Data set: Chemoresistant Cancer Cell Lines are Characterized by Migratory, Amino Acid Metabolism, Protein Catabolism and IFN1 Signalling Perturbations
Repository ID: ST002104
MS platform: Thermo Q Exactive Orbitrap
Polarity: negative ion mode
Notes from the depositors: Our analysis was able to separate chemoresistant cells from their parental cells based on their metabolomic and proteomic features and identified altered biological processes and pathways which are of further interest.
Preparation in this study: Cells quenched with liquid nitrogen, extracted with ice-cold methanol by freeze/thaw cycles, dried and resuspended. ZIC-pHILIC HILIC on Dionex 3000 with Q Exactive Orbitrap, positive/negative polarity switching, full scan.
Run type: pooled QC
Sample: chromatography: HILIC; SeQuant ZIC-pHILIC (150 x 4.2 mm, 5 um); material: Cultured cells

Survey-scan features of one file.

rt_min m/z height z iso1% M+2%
10.76 318.915 2.4e6 - - -
10.76 137.104 2.3e6 - - -
10.76 259.073 1.9e6 - - -
10.76 316.918 1.8e6 - - -
10.76 592.268 1.3e6 1 38 -
10.76 131.084 7.0e5 - - -
10.76 191.019 6.9e5 - - -
10.76 405.850 6.6e5 - - -
10.76 298.952 5.2e5 - - -
10.76 300.950 4.2e5 - - -
10.76 221.811 3.8e5 - - -
10.78 178.072 2.8e6 - - -
10.78 336.987 1.3e6 - - -
10.78 155.009 5.6e5 - - -
10.78 560.193 4.7e5 - - -
10.79 130.097 1.6e6 - - -
10.79 299.013 8.4e5 - - -
10.79 130.108 5.6e5 - - -
10.79 425.170 5.0e5 - - -
10.79 301.011 4.0e5 - - -
10.79 210.019 3.7e5 - - -
10.81 690.429 1.3e6 - - -
10.81 130.079 1.1e6 - - -
10.81 227.985 9.1e5 - - -
10.81 210.011 7.3e5 - - -
10.81 205.852 4.5e5 - - -
10.81 441.165 4.4e5 - - -
10.81 317.023 4.0e5 - - -
10.81 830.367 3.8e5 - - -
10.82 130.077 1.6e6 - - -
10.82 130.072 9.4e5 - - -
10.82 187.072 8.7e5 - - -
10.82 130.100 8.6e5 - - -
10.82 159.886 8.5e5 - - -
10.82 229.983 7.9e5 - - -
10.82 212.008 5.0e5 - - -
10.82 179.075 3.7e5 - - -
10.84 735.269 4.4e5 - - -
10.85 334.989 1.5e6 - - -
10.87 118.897 1.4e6 - - -
10.88 384.144 1.9e6 1 19 -
10.88 161.884 5.7e5 - - -
10.88 171.066 5.0e5 - - -
10.88 163.061 4.5e5 - - -
10.90 212.800 3.9e5 - - -
10.90 89.018 3.7e5 - - -
10.91 103.015 1.4e6 - - -
10.91 293.099 7.5e5 - - -
10.91 214.798 7.2e5 - - -
10.91 192.033 5.8e5 - - -
10.91 205.812 4.8e5 - - -
10.93 230.766 3.0e6 - - -
10.93 116.035 1.7e6 - - -
10.93 236.759 1.5e6 - - -
10.93 293.175 5.8e5 - - -
10.93 226.164 5.6e5 - - -
10.93 139.897 4.4e5 - - -
10.94 689.426 3.1e6 - - -
10.94 297.765 6.0e5 - - -
10.94 691.430 5.7e5 - - -
10.94 243.926 5.0e5 - - -
10.94 230.905 4.7e5 - - -
10.94 355.020 4.1e5 - - -
10.96 228.908 7.0e5 - - -
10.96 216.795 5.7e5 - - -
10.97 203.814 3.9e5 - - -
10.99 131.009 2.0e6 - - -
10.99 126.019 1.6e6 - - -
10.99 241.928 7.8e5 - - -
10.99 259.129 6.5e5 - - -
11.00 165.076 2.7e6 1 7 -
11.00 403.174 4.0e5 - - -
11.02 159.066 3.8e5 - - -
11.03 256.094 5.8e5 - - -
11.03 144.975 4.8e5 - - -
11.05 474.627 2.7e6 - - -
11.05 472.629 2.6e6 - - -
11.05 563.560 7.0e5 - - -
11.05 452.331 6.5e5 - - -
11.05 114.056 4.5e5 - - -
11.05 386.698 4.5e5 - - -
11.06 476.625 1.8e6 - - -
11.06 203.067 7.5e5 - - -
11.06 561.562 5.6e5 - - -
11.06 565.558 4.7e5 - - -
11.08 915.594 1.1e6 1 53 18
11.08 372.221 4.9e5 - - -
11.09 513.328 1.9e6 - - -
11.09 227.976 1.1e6 - - -
11.09 739.496 8.8e5 - - -
11.09 229.974 5.4e5 - - -
11.09 239.059 4.4e5 - - -
11.11 247.939 1.7e6 - - -
11.11 359.016 8.7e5 - - -
11.11 145.034 8.4e5 - - -
11.11 154.057 8.4e5 - - -
11.11 137.035 4.6e5 - - -
11.11 361.013 4.2e5 - - -
11.11 87.008 4.2e5 - - -
11.12 451.328 2.2e6 - - -
11.12 357.018 6.1e5 - - -
11.14 371.218 2.2e6 - - -
11.14 598.382 8.1e5 - - -
11.14 677.496 6.1e5 - - -
11.14 336.872 3.7e5 - - -
11.15 287.797 5.3e5 - - -
11.15 334.874 4.0e5 - - -
11.15 588.204 3.9e5 - - -
11.18 470.631 1.2e6 - - -
11.18 784.148 4.5e5 - - -
11.18 292.103 3.8e5 - - -
11.18 98.024 3.7e5 - - -
11.20 303.765 1.3e6 - - -
11.20 585.203 1.2e6 1 36 107
11.20 305.763 8.0e5 - - -
11.20 478.623 5.9e5 - - -
11.20 203.868 3.9e5 - - -
11.20 154.087 3.7e5 - - -
11.21 403.661 2.4e6 - - -
11.21 401.663 2.4e6 - - -
11.21 405.658 1.2e6 - - -
11.21 399.665 9.7e5 - - -
11.21 301.767 9.4e5 - - -
11.21 492.593 5.9e5 - - -
11.21 490.596 5.2e5 - - -
11.21 155.046 4.0e5 - - -
11.23 589.199 5.1e5 - - -
11.23 494.591 4.9e5 - - -
11.24 286.938 5.1e5 - - -
11.24 407.656 4.2e5 - - -
11.26 252.944 4.3e5 - - -
11.26 273.900 3.9e5 - - -
11.27 288.936 4.0e5 - - -
11.32 225.064 1.1e6 - - -
11.32 414.169 7.0e5 - - -
11.32 371.122 4.6e5 - - -
11.32 215.109 3.9e5 - - -
11.32 300.980 3.7e5 - - -
11.34 429.153 6.9e5 - - -
11.34 469.092 5.2e5 - - -
11.35 216.113 3.3e6 - - -
11.35 407.172 8.8e5 1 38 -
11.37 376.117 4.4e5 - - -
11.38 259.129 5.8e5 - - -
11.38 116.050 4.7e5 - - -
11.38 487.305 4.2e5 - - -
11.40 138.860 7.0e5 - - -
11.40 145.097 6.0e5 - - -
11.40 222.098 5.1e5 - - -
11.41 214.797 2.0e6 - - -
11.41 145.027 1.5e6 - - -
11.41 597.385 9.8e5 - - -
11.41 389.691 8.0e5 - - -
11.41 175.061 5.4e5 - - -
11.43 366.140 2.1e6 1 15 -
11.44 145.004 7.5e5 - - -
11.44 98.934 7.4e5 - - -
11.44 144.172 5.4e5 - - -
11.46 368.156 6.6e5 - - -
11.46 364.081 6.3e5 - - -
11.46 563.560 4.4e5 - - -
11.49 212.800 1.3e6 - - -
11.50 145.031 3.5e6 - - -
11.50 216.795 1.1e6 - - -
11.50 334.657 7.5e5 - - -
11.50 187.097 4.9e5 - - -
11.52 100.985 7.5e5 - - -
11.52 243.952 5.1e5 - - -
11.52 577.326 5.0e5 - - -
11.53 283.078 1.1e6 - - -
11.53 145.096 9.9e5 - - -
11.53 285.094 7.3e5 - - -
11.53 123.906 4.2e5 - - -
11.56 328.664 4.8e5 - - -
11.58 145.939 1.7e6 - - -
11.58 144.170 1.7e6 - - -
11.58 145.079 1.0e6 - - -
11.58 141.920 8.2e5 - - -
11.59 269.967 3.0e6 - - -
11.59 257.785 1.6e6 - - -
11.59 261.780 1.5e6 - - -
11.59 271.966 1.1e6 - - -
11.59 145.100 5.6e5 - - -
11.59 452.331 3.8e5 - - -
11.61 259.782 2.8e6 - - -
11.64 232.851 8.0e5 - - -
11.64 275.943 7.4e5 - - -
11.64 339.750 6.3e5 - - -
11.64 183.139 5.3e5 - - -
11.64 319.785 5.2e5 - - -
11.65 188.904 1.6e6 - - -
11.65 230.853 9.4e5 - - -
11.65 248.924 8.4e5 - - -
11.65 218.828 4.3e5 - - -
11.67 123.989 8.5e5 - - -
11.67 251.890 8.0e5 - - -
11.67 224.870 6.4e5 - - -
11.68 186.905 3.4e6 - - -
11.68 208.046 1.5e6 - - -
11.68 248.819 8.8e5 - - -
11.70 146.082 1.5e6 - - -
11.70 163.882 1.2e6 - - -
11.70 222.874 8.9e5 - - -
11.70 250.817 8.5e5 - - -
11.70 286.802 4.1e5 - - -
11.71 146.965 2.6e6 - - -
11.71 515.327 2.1e6 1 24 -
11.71 249.893 1.4e6 - - -
11.71 426.808 7.8e5 - - -
11.71 348.820 4.9e5 - - -
11.73 145.078 1.9e6 - - -
11.73 386.835 6.0e5 - - -
11.74 96.969 8.0e5 - - -
11.76 230.028 1.3e6 - - -
11.76 334.883 9.6e5 - - -
11.76 145.018 7.7e5 - - -
11.76 288.156 7.1e5 - - -
11.76 306.057 6.8e5 - - -
11.80 297.903 1.3e6 - - -
11.80 295.905 1.1e6 - - -
11.80 332.884 8.7e5 - - -
11.80 101.024 6.8e5 - - -
11.82 207.051 1.5e6 - - -
11.82 291.108 1.5e6 - - -
11.82 114.936 1.0e6 - - -
11.82 356.138 1.0e6 - - -
11.82 300.758 9.3e5 - - -
11.83 424.809 3.1e6 - - -
11.83 127.040 2.8e6 - - -
11.83 243.062 2.4e6 - - -
11.83 511.744 1.1e6 - - -
11.83 283.801 1.0e6 - - -
11.83 208.970 8.8e5 - - -
11.83 92.067 4.5e5 - - -
11.85 513.742 1.1e6 - - -
11.86 353.030 2.7e6 - - -
11.86 328.664 6.4e5 - - -
11.88 342.845 1.9e6 - - -
11.88 389.119 6.7e5 - - -
11.88 233.983 6.6e5 - - -
11.89 420.813 3.2e6 - - -
11.89 330.662 1.3e6 - - -
11.89 597.386 1.3e6 - - -
11.89 344.843 1.1e6 - - -
11.89 203.824 7.8e5 - - -
11.91 313.090 2.5e6 - - -
11.91 145.096 2.4e6 - - -
11.91 145.007 1.9e6 - - -
11.91 167.032 1.8e6 - - -
11.91 355.028 1.3e6 - - -
11.91 340.847 1.0e6 - - -
11.92 206.972 2.1e6 - - -
11.92 144.173 1.8e6 - - -
11.92 145.936 1.7e6 - - -
11.92 243.952 9.0e5 - - -
11.92 205.821 6.6e5 - - -
11.92 515.740 5.4e5 - - -
11.92 337.874 5.2e5 - - -
11.94 332.660 1.4e6 - - -
11.94 198.864 5.8e5 - - -
11.96 334.657 7.6e5 - - -
11.96 285.799 7.3e5 - - -
11.97 199.170 6.2e5 - - -
11.97 283.078 4.9e5 - - -
12.00 204.838 7.0e5 - - -
12.00 221.789 4.5e5 - - -
12.02 145.077 9.5e5 - - -
12.03 740.494 1.7e6 1 50 -
12.03 115.040 5.0e5 - - -
12.03 128.071 4.8e5 - - -
12.05 180.033 3.1e6 - - -
12.05 452.331 1.3e6 - - -
12.06 197.992 5.7e5 - - -
12.06 277.932 4.2e5 - - -
12.08 739.496 1.5e6 - - -
12.08 278.797 6.5e5 - - -
12.08 332.974 4.8e5 - - -
12.08 284.267 4.0e5 - - -
12.08 112.985 3.9e5 - - -
12.09 149.045 1.1e6 - - -
12.09 302.902 1.0e6 - - -
12.09 195.995 1.0e6 - - -
12.09 164.071 6.5e5 - - -
12.09 350.156 6.3e5 - - -
12.11 122.085 1.8e6 - - -
12.11 304.900 1.1e6 - - -
12.11 175.061 6.0e5 - - -
12.11 199.134 5.3e5 - - -
12.11 154.087 4.5e5 - - -
12.11 199.991 4.3e5 - - -
12.11 143.034 3.7e5 - - -
12.12 296.073 1.9e6 - - -
12.12 210.991 1.5e6 - - -
12.12 212.989 6.7e5 - - -
12.12 330.976 5.5e5 - - -
12.12 393.832 4.3e5 - - -
12.12 321.696 4.1e5 - - -
12.12 217.965 3.8e5 - - -
12.14 143.046 1.9e6 - - -
12.14 116.086 4.7e5 - - -
12.14 295.072 4.3e5 - - -
12.14 287.797 4.2e5 - - -
12.14 117.068 3.8e5 - - -
12.15 213.970 2.2e6 - - -
12.15 371.218 2.2e6 1 28 -
12.15 215.967 1.6e6 - - -
12.15 293.175 5.1e5 - - -
12.15 116.064 4.4e5 - - -
12.17 118.897 2.3e6 - - -
12.17 196.003 7.5e5 - - -
12.17 116.083 6.6e5 - - -
12.17 116.059 5.9e5 - - -
12.17 229.790 5.9e5 - - -
12.17 306.898 5.6e5 - - -
12.17 152.995 5.5e5 - - -
12.17 313.866 4.7e5 - - -
12.18 224.801 3.8e5 - - -
12.20 677.495 8.8e5 - - -
12.20 226.164 6.2e5 - - -
12.21 318.724 8.8e5 - - -
12.26 238.756 1.4e6 - - -
12.27 587.200 1.7e6 - - -
12.27 105.019 1.2e6 - - -
12.27 300.758 5.7e5 - - -
12.27 470.632 4.4e5 - - -
12.27 205.852 4.1e5 - - -
12.29 316.726 3.4e6 - - -
12.30 585.203 1.5e6 - - -
12.32 170.996 5.8e5 - - -
12.33 171.066 4.5e5 - - -
12.35 400.128 1.0e6 - - -
12.35 191.019 4.8e5 - - -
12.38 290.088 1.2e6 - - -
12.38 193.980 4.0e5 - - -
12.38 168.077 3.8e5 - - -
12.39 300.886 8.6e5 - - -
12.39 391.817 4.3e5 - - -
12.41 211.954 2.8e6 1 7 68
12.41 154.048 5.7e5 - - -
12.41 215.949 4.5e5 - - -
12.41 362.102 4.4e5 - - -
12.42 302.885 1.1e6 - - -
12.42 120.070 8.1e5 - - -
12.42 193.988 5.3e5 - - -
12.44 216.830 3.3e6 - - -
12.44 304.882 4.7e5 - - -
12.45 145.028 8.7e5 - - -
12.48 179.056 1.7e6 - - -
12.50 487.304 5.8e5 - - -
12.50 188.939 4.4e5 - - -
12.50 307.866 4.1e5 - - -
12.53 144.172 7.9e5 - - -
12.53 389.691 4.8e5 - - -
12.53 221.811 3.7e5 - - -
12.55 207.024 7.5e5 - - -
12.55 98.934 6.2e5 - - -
12.56 205.866 3.8e5 - - -
12.58 206.972 1.5e6 - - -
12.58 145.084 8.4e5 - - -
12.58 208.970 6.2e5 - - -
12.59 342.845 1.4e6 - - -
12.59 330.661 1.4e6 - - -
12.59 145.940 1.3e6 - - -
12.59 334.657 8.4e5 - - -
12.59 297.903 6.8e5 - - -
12.59 334.882 5.5e5 - - -
12.59 221.789 5.3e5 - - -
12.59 328.664 5.2e5 - - -
12.61 145.076 2.8e6 - - -
12.61 344.842 9.3e5 - - -
12.61 355.028 7.3e5 - - -
12.61 295.905 6.7e5 - - -
12.61 218.828 6.2e5 - - -
12.62 167.032 2.6e6 - - -
12.62 246.944 2.0e6 - - -
12.62 127.040 1.8e6 - - -
12.62 207.051 1.0e6 - - -
12.62 229.032 7.9e5 - - -
12.62 149.045 7.1e5 - - -
12.62 245.950 6.8e5 - - -
12.62 198.864 5.3e5 - - -
12.62 233.982 5.0e5 - - -
12.62 89.027 4.6e5 - - -
12.62 146.033 4.0e5 - - -
12.64 422.811 2.8e6 - - -
12.64 335.877 2.0e6 - - -
12.64 424.810 1.8e6 - - -
12.64 420.814 1.5e6 - - -
12.64 353.030 1.4e6 - - -
12.64 332.659 1.4e6 - - -
12.64 340.847 9.6e5 - - -
12.64 291.108 7.9e5 - - -
12.64 511.744 7.3e5 - - -
12.64 164.071 5.8e5 - - -
12.64 272.996 5.3e5 - - -
12.65 597.385 1.6e6 1 41 -
12.67 313.090 1.7e6 - - -
12.67 144.168 1.1e6 - - -
12.67 92.067 3.9e5 - - -
12.70 572.079 1.6e6 - - -
